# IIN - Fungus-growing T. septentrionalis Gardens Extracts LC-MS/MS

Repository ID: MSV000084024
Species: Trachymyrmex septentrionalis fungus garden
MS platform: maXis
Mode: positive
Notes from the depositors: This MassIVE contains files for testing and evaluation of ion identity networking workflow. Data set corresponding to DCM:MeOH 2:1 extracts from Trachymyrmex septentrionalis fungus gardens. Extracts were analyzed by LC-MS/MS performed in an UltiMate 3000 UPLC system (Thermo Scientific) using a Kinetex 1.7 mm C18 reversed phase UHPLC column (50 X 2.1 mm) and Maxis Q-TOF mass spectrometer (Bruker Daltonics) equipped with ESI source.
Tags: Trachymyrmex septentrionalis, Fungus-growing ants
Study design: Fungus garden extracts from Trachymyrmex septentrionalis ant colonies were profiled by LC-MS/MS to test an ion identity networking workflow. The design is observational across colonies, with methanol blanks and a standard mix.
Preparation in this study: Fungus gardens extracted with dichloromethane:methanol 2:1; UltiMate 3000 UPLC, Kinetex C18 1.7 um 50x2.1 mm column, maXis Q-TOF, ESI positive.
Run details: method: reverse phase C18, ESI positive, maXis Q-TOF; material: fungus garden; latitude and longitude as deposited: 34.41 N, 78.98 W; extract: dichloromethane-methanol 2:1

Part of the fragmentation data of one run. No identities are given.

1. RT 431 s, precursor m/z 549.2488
# MZ  Int.
549.247  100
534.259  5
533.258  8
522.258  11
521.255  30
503.240  6
495.279  4
494.265  7
493.261  7
492.211  5
478.242  4
450.235  4
433.204  9
420.235  4

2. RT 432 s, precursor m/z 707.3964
# MZ  Int.
707.397  100
626.125  4
563.501  4
559.330  5
512.455  4
494.357  5
488.835  4
444.672  4
414.074  5
280.136  5
237.186  4
217.126  5
195.105  4
184.071  8

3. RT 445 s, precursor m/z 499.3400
# MZ  Int.
499.341  100
497.359  10
497.286  12
481.575  8
467.296  9
457.364  9
406.219  8
292.130  9
271.192  7
234.085  9
211.147  7
152.149  7
139.109  7
113.023  10

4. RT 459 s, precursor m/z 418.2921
# MZ  Int.
418.294  100
375.440  3
351.166  2
306.204  2
306.165  21
250.111  5
203.181  3
200.077  8
133.083  4
132.091  5
122.104  6
95.074  6

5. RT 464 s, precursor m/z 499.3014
# MZ  Int.
499.303  100
496.319  2
454.303  2
442.305  2
437.340  2
422.309  2
379.260  2
335.217  10
303.151  2
269.186  2
245.190  3
175.074  2
161.131  2
159.119  2

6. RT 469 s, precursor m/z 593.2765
# MZ  Int.
593.275  100
591.359  8
591.261  72
565.271  5
535.254  9
534.256  25
533.253  70
532.260  4
532.229  5
531.233  7
461.232  7
310.283  4
281.137  6
263.135  4

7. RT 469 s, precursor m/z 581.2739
# MZ  Int.
581.277  100
579.401  8
579.254  13
552.263  16
550.251  25
549.249  20
521.383  9
521.247  10
492.246  8
477.231  10
476.221  10
323.149  11
184.075  10
140.068  12

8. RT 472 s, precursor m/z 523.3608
# MZ  Int.
523.358  100
521.385  13
521.311  10
520.339  10
313.283  16
264.137  13
211.091  21
208.063  10
206.132  13
189.119  12
177.096  11
163.113  13
123.116  12
95.048  11

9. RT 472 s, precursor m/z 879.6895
# MZ  Int.
821.560  2
467.375  2
467.325  2
465.355  29
465.309  4
453.339  5
452.338  17
451.340  100
437.332  4
306.039  2
305.978  2
227.182  2
217.113  2
147.117  3

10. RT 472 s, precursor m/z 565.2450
# MZ  Int.
565.251  44
563.266  100
547.260  6
537.257  8
536.277  18
535.273  35
521.249  11
507.280  10
503.251  17
475.207  10
449.235  6
447.270  8
421.231  10
420.231  17

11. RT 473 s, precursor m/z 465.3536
# MZ  Int.
465.351  100
463.311  18
446.311  10
427.367  11
409.345  20
405.334  23
403.289  12
368.303  11
259.078  12
241.118  10
212.208  14
199.095  10
184.074  11
149.101  10

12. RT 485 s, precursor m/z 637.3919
# MZ  Int.
637.389  72
635.413  12
578.387  11
577.374  15
344.182  15
271.124  16
251.089  18
216.170  12
212.096  39
211.096  100
193.086  20
178.161  14
165.092  12
137.097  11

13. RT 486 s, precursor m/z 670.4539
# MZ  Int.
670.459  100
667.562  15
576.498  13
575.509  23
564.394  10
412.266  8
409.393  9
396.264  14
393.148  10
389.249  10
351.299  14
313.202  9
262.224  10
237.043  8

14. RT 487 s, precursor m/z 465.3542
# MZ  Int.
465.349  100
405.336  20
233.157  19
231.213  16
197.129  15
196.913  15
189.161  16
183.122  19
177.160  16
147.111  16
143.088  15
124.131  17
105.034  38
95.048  16

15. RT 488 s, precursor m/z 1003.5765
# MZ  Int.
1003.581  100
971.576  33
970.598  60
938.581  41
937.581  51
732.425  20
709.363  17
580.399  20
576.368  21
489.245  19
444.248  18
443.239  17
333.172  17
259.169  43

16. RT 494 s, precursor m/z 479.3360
# MZ  Int.
479.334  100
420.322  12
419.313  48
418.310  10
257.106  8
215.145  9
205.153  9
199.072  8
179.066  9
177.090  10
161.136  9
160.001  11
159.966  11
142.082  9

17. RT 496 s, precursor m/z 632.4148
# MZ  Int.
632.405  100
477.322  21
438.241  16
294.174  33
293.173  81
286.002  34
284.146  30
267.139  25
266.138  73
248.127  51
220.126  16
205.118  54
203.140  19
131.082  21

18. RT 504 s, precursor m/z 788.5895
# MZ  Int.
308.256  8
301.288  7
300.288  13
291.252  8
290.247  11
282.279  7
275.238  7
273.216  7
257.223  9
185.077  11
184.072  100
138.091  20
126.091  8
119.088  8

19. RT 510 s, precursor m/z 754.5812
# MZ  Int.
575.520  7
574.518  9
558.526  7
557.507  7
300.288  9
292.267  11
275.237  25
274.250  31
257.226  35
245.227  15
184.073  100
159.118  7
145.103  6
105.069  7

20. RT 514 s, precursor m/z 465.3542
# MZ  Int.
465.351  77
463.353  8
427.356  8
425.329  12
424.326  17
423.323  100
404.302  9
329.807  8
313.248  11
223.067  15
181.119  13
163.108  8
145.106  9
97.090  12

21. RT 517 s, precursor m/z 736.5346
# MZ  Int.
736.531  100
575.497  5
554.515  9
493.016  4
300.290  5
282.279  4
203.179  3
194.156  3
184.133  3
184.074  15
175.133  4
161.097  3
160.084  4
157.122  4

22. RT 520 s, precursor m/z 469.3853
# MZ  Int.
469.383  100
467.389  9
395.268  7
392.358  9
329.288  8
309.276  8
263.177  9
245.147  11
189.154  14
163.147  8
162.135  9
137.133  11
117.072  9
111.085  17

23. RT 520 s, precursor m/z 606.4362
# MZ  Int.
604.430  14
548.276  10
434.287  14
322.163  100
280.164  10
276.192  9
276.162  41
242.181  9
216.138  10
162.086  9
151.080  10
121.097  11
109.098  16
107.045  12

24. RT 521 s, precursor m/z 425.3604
# MZ  Int.
425.363  100
351.257  8
248.208  8
239.177  8
228.150  11
215.184  10
205.200  9
187.146  10
175.112  15
162.145  11
159.117  12
147.118  13
133.052  10
105.072  12

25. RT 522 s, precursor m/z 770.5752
# MZ  Int.
770.566  14
714.485  12
597.498  11
591.510  10
590.530  13
572.522  10
335.170  9
291.253  10
291.221  9
290.245  25
273.215  13
261.226  11
184.073  100
147.039  12

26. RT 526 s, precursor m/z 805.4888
# MZ  Int.
731.418  13
619.268  17
564.234  12
563.230  21
528.309  43
527.301  100
472.238  24
471.239  94
416.180  29
415.178  91
205.121  13
184.070  12
163.111  37
149.060  18

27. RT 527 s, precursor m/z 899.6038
# MZ  Int.
899.604  96
886.556  13
885.554  18
626.276  9
625.265  59
623.284  7
581.281  11
565.246  27
538.258  22
503.242  8
291.268  7
279.223  12
220.177  16
219.173  100

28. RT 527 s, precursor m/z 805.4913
# MZ  Int.
620.279  22
619.315  18
527.309  68
472.246  23
471.240  37
423.368  19
416.178  42
415.176  100
368.171  16
289.093  18
238.077  16
185.072  22
184.074  78
159.072  17

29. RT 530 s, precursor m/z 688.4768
# MZ  Int.
688.477  100
686.455  7
632.457  3
629.459  5
628.457  17
626.443  3
576.350  11
517.331  3
516.325  6
308.135  3
305.172  5
290.136  4
262.145  3
251.090  8

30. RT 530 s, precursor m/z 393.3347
# MZ  Int.
295.227  9
282.207  7
267.191  16
253.178  15
239.167  10
197.116  24
169.090  16
156.084  8
149.020  9
141.052  9
127.037  100
115.040  8
111.122  7
109.027  40

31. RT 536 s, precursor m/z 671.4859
# MZ  Int.
671.492  20
669.461  23
654.469  20
585.403  22
584.394  50
583.397  100
542.387  31
531.374  22
432.268  29
431.272  63
418.272  28
375.243  17
337.276  39
335.220  32

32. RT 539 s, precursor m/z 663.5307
# MZ  Int.
661.467  17
552.357  13
451.325  14
337.234  13
277.196  16
274.201  14
261.247  23
173.135  21
147.074  50
145.122  14
131.112  15
130.049  100
129.066  55
95.087  18

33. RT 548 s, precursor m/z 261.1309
# MZ  Int.
261.130  100
215.110  9
207.142  9
202.961  3
200.116  8
149.081  6
147.049  11
115.965  11

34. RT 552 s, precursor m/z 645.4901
# MZ  Int.
629.493  5
559.396  14
497.397  4
469.354  12
463.335  3
337.237  16
310.202  5
309.204  24
265.176  20
194.123  9
193.120  27
178.093  8
177.089  100
135.102  4

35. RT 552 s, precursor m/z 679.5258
# MZ  Int.
522.400  21
521.390  21
465.326  60
409.263  35
391.258  100
383.234  19
363.263  20
353.205  60
336.193  36
335.197  82
297.145  24
280.133  22
279.134  28
233.124  29

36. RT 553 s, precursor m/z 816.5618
# MZ  Int.
816.566  100
815.045  22
814.552  30
757.571  7
756.536  10
464.264  6
362.161  10
289.156  6
283.121  6
281.101  8
272.159  8
217.105  7
191.179  9
184.071  12

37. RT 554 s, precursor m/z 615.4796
# MZ  Int.
469.354  16
337.233  16
309.204  24
241.070  20
223.059  22
221.042  8
197.079  24
196.065  12
195.065  22
193.122  52
177.089  100
169.082  9
169.051  22
151.076  14

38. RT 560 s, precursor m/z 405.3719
# MZ  Int.
405.375  100
293.248  18
237.183  21
223.168  18
209.155  44
195.136  27
181.123  60
167.106  33
153.092  41
149.128  18
139.074  84
137.058  24
121.064  16
111.080  31

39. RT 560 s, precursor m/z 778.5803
# MZ  Int.
778.583  100
775.538  5
756.494  4
745.716  4
738.646  4
657.435  5
575.515  5
508.924  5
263.219  4
197.129  4
187.143  4
185.076  4
184.075  20
164.079  4

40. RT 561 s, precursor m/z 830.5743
# MZ  Int.
830.572  100
828.560  9
772.555  5
771.551  8
770.551  17
768.542  6
658.421  5
352.164  5
334.161  6
295.123  8
249.113  8
217.097  5
155.141  6
121.110  5

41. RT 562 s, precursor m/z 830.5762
# MZ  Int.
830.577  100
828.550  7
771.555  10
770.563  16
700.479  7
650.574  6
370.177  5
334.165  22
316.153  8
306.171  13
233.148  5
184.068  9
149.099  5
97.071  7

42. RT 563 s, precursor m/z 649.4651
# MZ  Int.
649.464  100
647.601  9
647.436  38
593.356  11
551.502  9
537.334  25
475.303  9
365.194  10
261.264  10
217.153  10
214.079  10
213.077  18
191.180  9
169.087  9

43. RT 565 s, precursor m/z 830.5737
# MZ  Int.
830.570  100
771.570  13
770.552  16
636.368  10
605.477  11
603.397  9
486.297  13
334.177  10
316.150  12
312.253  9
297.135  9
289.187  9
289.148  11
184.080  10

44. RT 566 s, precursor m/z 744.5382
# MZ  Int.
744.539  100
742.519  13
685.520  13
684.513  22
684.459  7
632.408  19
630.407  5
572.397  16
546.511  5
308.148  21
290.141  5
265.274  5
264.270  16
195.001  6

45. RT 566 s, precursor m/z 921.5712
# MZ  Int.
921.576  29
919.554  20
861.591  15
644.280  17
643.275  37
642.267  31
641.254  34
626.269  65
625.269  100
605.250  14
593.239  14
584.251  16
217.104  19
107.089  19

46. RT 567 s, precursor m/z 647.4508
# MZ  Int.
647.449  100
588.432  17
587.418  13
535.316  22
475.306  13
474.289  9
363.182  12
251.051  14
229.073  9
213.074  24
211.061  18
207.136  12
193.050  11
166.088  10

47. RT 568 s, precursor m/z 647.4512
# MZ  Int.
647.449  100
645.473  12
589.452  19
587.421  34
536.333  20
535.325  65
475.300  33
423.196  32
375.260  12
311.071  12
205.103  12
177.094  13
167.068  15
155.081  15

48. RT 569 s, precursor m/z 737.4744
# MZ  Int.
737.478  100
735.442  5
599.500  4
575.414  3
463.300  3
396.262  3
348.143  3
308.150  6
263.146  3
234.156  3
203.174  3
201.160  4
98.067  3
95.076  3

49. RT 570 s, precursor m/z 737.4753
# MZ  Int.
737.473  100
735.480  4
599.507  7
575.432  10
371.246  3
326.148  3
318.165  3
308.147  6
280.169  4
262.149  5
251.141  3
245.159  4
165.125  3
95.084  4

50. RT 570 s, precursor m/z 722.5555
# MZ  Int.
309.157  23
308.153  100
292.139  10
290.139  18
288.119  15
280.157  18
263.144  17
262.143  25
251.091  19
245.137  10
244.131  21
234.148  23
216.135  26
147.115  9

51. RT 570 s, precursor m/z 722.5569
# MZ  Int.
720.540  9
607.386  8
309.157  10
308.150  100
306.139  10
290.141  12
288.125  18
280.153  13
267.206  9
264.163  8
262.147  49
234.143  18
216.138  14
174.134  7

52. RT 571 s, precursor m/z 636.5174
# MZ  Int.
280.116  16
265.126  9
264.122  100
263.111  6
262.107  70
236.126  9
220.134  7
220.097  27
218.116  11
192.138  24
190.121  13
165.128  7
163.105  12
150.091  22

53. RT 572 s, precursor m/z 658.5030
# MZ  Int.
658.502  100
656.487  32
548.388  3
547.382  5
546.379  20
545.359  5
544.360  14
434.251  12
432.238  10
405.260  2
322.146  2
321.179  3
205.089  2
137.095  2

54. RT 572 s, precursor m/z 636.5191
# MZ  Int.
282.131  6
280.114  16
265.129  9
264.121  100
263.109  6
262.107  47
236.128  11
220.096  27
218.117  18
216.105  11
192.138  17
191.105  6
190.125  22
150.092  11

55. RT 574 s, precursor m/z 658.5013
# MZ  Int.
658.499  100
656.492  4
655.491  2
548.394  2
547.380  8
546.376  28
545.368  2
544.356  2
434.254  7
416.241  3
322.129  3
300.292  2
243.082  1
153.130  2

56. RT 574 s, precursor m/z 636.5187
# MZ  Int.
282.133  12
265.126  19
264.123  100
246.116  5
236.126  15
225.078  6
218.119  25
193.137  4
192.138  36
192.112  4
190.122  39
165.132  4
163.114  9
150.095  8

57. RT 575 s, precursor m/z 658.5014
# MZ  Int.
658.503  100
656.510  3
655.520  3
617.465  2
547.384  10
546.376  31
545.359  2
435.255  6
434.248  16
322.121  2
266.247  2
225.080  4
177.123  2
167.066  2

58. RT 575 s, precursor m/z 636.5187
# MZ  Int.
633.449  10
265.122  15
264.124  100
246.109  17
236.129  19
218.117  26
193.143  8
192.138  35
190.125  23
181.124  9
168.099  9
163.111  20
121.062  10
107.046  10

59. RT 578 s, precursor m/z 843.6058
# MZ  Int.
843.602  100
841.563  9
784.581  13
783.594  17
762.611  12
678.570  8
662.626  10
599.495  11
591.259  8
313.105  7
217.102  43
175.145  8
109.102  7
106.967  8

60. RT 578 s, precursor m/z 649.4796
# MZ  Int.
649.478  100
647.455  6
647.358  5
607.414  5
469.372  6
468.362  14
396.401  6
337.227  6
304.121  5
257.256  5
205.118  6
204.111  13
203.108  5
201.163  5
